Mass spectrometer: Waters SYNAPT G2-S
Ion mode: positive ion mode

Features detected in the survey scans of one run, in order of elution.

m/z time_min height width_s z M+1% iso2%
411.3091 14.32 1.9e3 34 - - -
636.5250 14.38 1.4e4 94 1 25 -
671.4316 14.38 9.7e3 51 1 61 29
845.7178 14.38 5.9e3 103 1 51 -
580.4080 14.38 5.5e3 94 - - -
607.3880 14.38 5.4e3 13 - - -
691.5036 14.38 5.3e3 30 - - -
621.5424 14.38 5.2e3 103 - - -
555.2670 14.38 5.2e3 21 - - -
445.2966 14.38 5.1e3 103 1 42 -
523.4695 14.38 4.2e3 99 - - -
618.5141 14.38 3.8e3 82 - - -
515.2739 14.38 3.8e3 16 - - -
478.1978 14.47 1.4e4 21 1 23 -
309.2203 14.47 1.4e4 16 - - -
494.1720 14.47 7.6e3 21 - - -
800.5768 14.47 7.3e3 34 1 56 -
794.6036 14.47 7.3e3 35 1 49 -
780.5974 14.47 7.3e3 21 - - -
281.2255 14.47 6.3e3 16 - - -
472.1899 14.47 6.0e3 16 - - -
781.0891 14.47 5.8e3 25 - - -
642.5262 14.47 5.7e3 82 1 57 -
840.5859 14.47 3.7e3 55 - - -
521.4547 14.47 3.0e3 43 - - -
267.2104 14.47 2.8e3 25 - - -
685.2008 14.47 2.7e3 87 - - -
664.4520 14.47 2.0e3 60 - - -
279.0926 14.53 1.4e4 138 1 24 -
804.4833 14.53 1.0e4 25 1 81 -
816.5670 14.53 8.8e3 21 - - -
842.5890 14.53 5.0e3 26 - - -
547.2407 14.53 4.6e3 21 - - -
792.5917 14.53 3.5e3 34 - - -
727.3962 14.53 3.1e3 34 - - -
126.0223 14.53 2.3e3 18 - - -
124.0871 14.53 1.8e3 38 - - -
597.4850 14.59 1.4e4 25 - - -
793.4752 14.59 1.3e4 43 - - -
791.5710 14.59 8.4e3 43 - - -
388.2494 14.59 7.0e3 16 - - -
816.5809 14.59 5.9e3 74 - - -
830.6240 14.59 4.6e3 34 - - -
830.4896 14.59 2.6e3 51 - - -
809.4483 14.68 5.9e3 43 1 54 -
832.6360 14.68 4.9e3 30 - - -
230.2475 14.68 4.8e3 137 - - -
387.2876 14.68 4.5e3 43 - - -
245.2260 14.68 4.1e3 21 - - -
808.5066 14.68 2.8e3 73 - - -
527.3873 14.74 1.1e4 25 - - -
782.5131 14.74 7.7e3 39 - - -
783.1015 14.74 3.6e3 18 - - -
784.0176 14.74 3.0e3 25 - - -
783.9426 14.74 2.6e3 21 - - -
783.4872 14.74 2.6e3 64 - - -
784.1243 14.74 2.4e3 25 - - -
541.2919 14.74 2.2e3 18 - - -
579.4061 14.82 1.0e4 94 - - -
605.3837 14.82 7.1e3 48 1 50 -
821.5963 14.82 4.6e3 18 - - -
656.5371 14.82 4.3e3 34 - - -
149.0235 14.82 4.1e3 74 - - -
534.3892 14.82 3.9e3 23 - - -
783.0042 14.82 3.0e3 35 - - -
784.0645 14.82 2.8e3 39 - - -
825.4999 14.82 2.4e3 21 - - -
671.5591 14.82 2.4e3 30 - - -
783.5216 14.89 6.4e3 30 1 39 -
782.7575 14.89 5.0e3 21 - - -
684.2001 14.89 4.1e3 87 - - -
783.9004 14.89 3.1e3 18 3 113 -
782.9486 14.89 2.8e3 18 - - -
831.6298 14.89 2.7e3 39 - - -
847.6024 14.89 2.5e3 38 - - -
782.9080 14.89 2.2e3 48 - - -
700.5688 14.89 2.1e3 39 - - -
783.8761 14.89 1.9e3 30 - - -
782.3510 14.89 1.8e3 16 - - -
311.2570 14.89 1.8e3 48 - - -
791.5426 14.97 1.2e4 16 - - -
842.5617 14.97 1.2e4 26 1 34 -
838.5534 14.97 1.1e4 39 1 50 -
193.0168 14.97 8.7e3 99 - - -
617.5111 14.97 7.6e3 99 - - -
589.4802 14.97 7.4e3 94 1 42 -
810.5188 14.97 7.1e3 21 - - -
551.5010 14.97 7.1e3 104 1 45 -
774.2499 14.97 7.0e3 43 - - -
816.5520 14.97 6.2e3 21 - - -
509.4548 14.97 5.8e3 30 - - -
787.4602 14.97 5.7e3 30 - - -
775.2500 14.97 5.6e3 46 1 79 43
782.4672 14.97 5.2e3 53 - - -
824.5771 14.97 4.8e3 30 - - -
807.5025 14.97 4.7e3 52 - - -
832.5153 14.97 4.2e3 55 - - -
537.4857 14.97 4.1e3 85 - - -
720.5455 14.97 4.1e3 82 - - -
803.4751 14.97 3.5e3 21 - - -
